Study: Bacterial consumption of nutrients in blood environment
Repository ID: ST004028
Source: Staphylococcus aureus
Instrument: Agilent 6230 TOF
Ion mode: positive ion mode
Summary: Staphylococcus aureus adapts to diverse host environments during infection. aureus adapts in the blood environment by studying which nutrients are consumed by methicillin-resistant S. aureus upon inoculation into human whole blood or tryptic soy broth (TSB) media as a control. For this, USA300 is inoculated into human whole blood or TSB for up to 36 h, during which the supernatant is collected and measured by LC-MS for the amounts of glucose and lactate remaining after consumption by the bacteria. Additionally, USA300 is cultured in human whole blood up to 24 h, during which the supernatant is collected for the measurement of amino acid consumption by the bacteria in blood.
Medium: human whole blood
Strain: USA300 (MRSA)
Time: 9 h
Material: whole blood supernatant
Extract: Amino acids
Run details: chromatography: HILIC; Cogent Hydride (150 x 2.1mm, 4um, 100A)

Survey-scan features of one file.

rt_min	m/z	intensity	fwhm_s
0.55	121.016	4.1e4	25
0.90	538.344	3.7e4	12
0.91	546.341	6.4e4	8
0.91	604.452	4.3e4	8
0.93	547.357	4.3e4	12
0.96	617.477	2.8e5	11
0.96	595.495	2.8e5	9
0.96	317.272	1.7e5	10
0.96	593.480	1.5e5	9
0.96	597.504	1.5e5	9
0.96	575.466	1.2e5	9
0.96	559.470	7.3e4	9
0.96	612.520	6.1e4	9
0.96	589.449	5.5e4	12
0.96	573.449	4.8e4	9
0.96	592.476	4.8e4	9
0.96	616.469	4.7e4	9
0.96	315.257	4.4e4	7
0.98	391.290	2.4e7	11
0.98	803.545	7.5e5	10
0.98	520.439	6.4e5	11
0.98	521.435	4.0e5	11
0.98	619.493	3.5e5	11
0.98	299.262	2.2e5	10
0.98	577.483	1.9e5	10
0.98	469.392	1.4e5	10
0.98	579.496	1.1e5	10
0.98	535.401	1.1e5	8
0.98	591.463	1.0e5	10
0.98	519.404	9.7e4	9
0.98	281.251	9.7e4	11
0.98	539.432	9.4e4	9
0.98	537.417	8.0e4	9
0.98	467.376	7.4e4	10
0.98	473.331	6.7e4	9
0.98	465.366	6.5e4	13
0.98	443.406	6.1e4	8
0.98	487.359	5.8e4	14
0.98	561.479	5.8e4	12
0.98	261.149	5.1e4	9
0.98	495.405	4.9e4	9
0.98	614.524	4.7e4	7
0.98	451.373	4.3e4	8
0.98	557.450	4.1e4	6
1.00	331.196	2.0e6	9
1.00	363.177	9.1e5	8
1.00	269.230	6.1e5	7
1.00	149.024	3.7e5	10
1.00	421.219	3.1e5	9
1.00	492.329	2.7e5	8
1.00	251.050	1.9e5	8
1.00	423.232	1.2e5	8
1.00	725.338	1.2e5	4
1.00	309.093	1.1e5	8
1.00	561.415	9.4e4	11
1.00	429.374	8.4e4	5
1.00	489.358	6.3e4	11
1.00	517.386	6.2e4	8
1.00	531.383	4.7e4	10
1.00	461.342	4.5e4	10
1.00	559.397	4.5e4	11
1.00	509.392	4.1e4	11
1.00	463.351	4.0e4	10
1.01	279.164	2.5e6	9
1.01	303.236	1.8e5	10
1.01	563.432	1.6e5	10
1.01	167.036	1.5e5	10
1.01	460.346	7.6e4	9
1.01	249.116	5.5e4	10
1.01	613.471	3.9e4	5
1.03	615.467	1.1e5	10
1.03	633.460	7.2e4	11
1.03	491.374	7.1e4	10
1.03	297.249	6.3e4	11
1.03	250.122	5.9e4	10
1.03	447.350	5.0e4	9
1.03	631.451	3.8e4	9
1.05	376.264	3.5e6	9
1.05	422.306	2.9e6	9
1.05	436.322	1.5e6	9
1.05	751.514	5.0e5	8
1.05	408.293	1.6e5	9
1.05	713.595	9.1e4	7
1.05	700.508	6.0e4	7
1.05	239.170	5.4e4	10
1.06	413.271	8.8e5	10
1.06	454.297	8.7e5	10
1.06	585.274	7.5e5	11
1.06	471.312	4.0e5	10
1.06	635.470	7.3e4	11
1.06	312.165	4.1e4	8
1.08	429.246	2.4e5	10
1.08	163.087	2.2e5	11
1.08	180.102	1.1e5	10
1.08	394.204	8.9e4	7
1.08	743.453	6.5e4	9
1.08	426.185	5.8e4	8
1.08	405.207	4.5e4	8
1.10	407.310	4.8e4	10
1.11	398.246	4.4e6	9
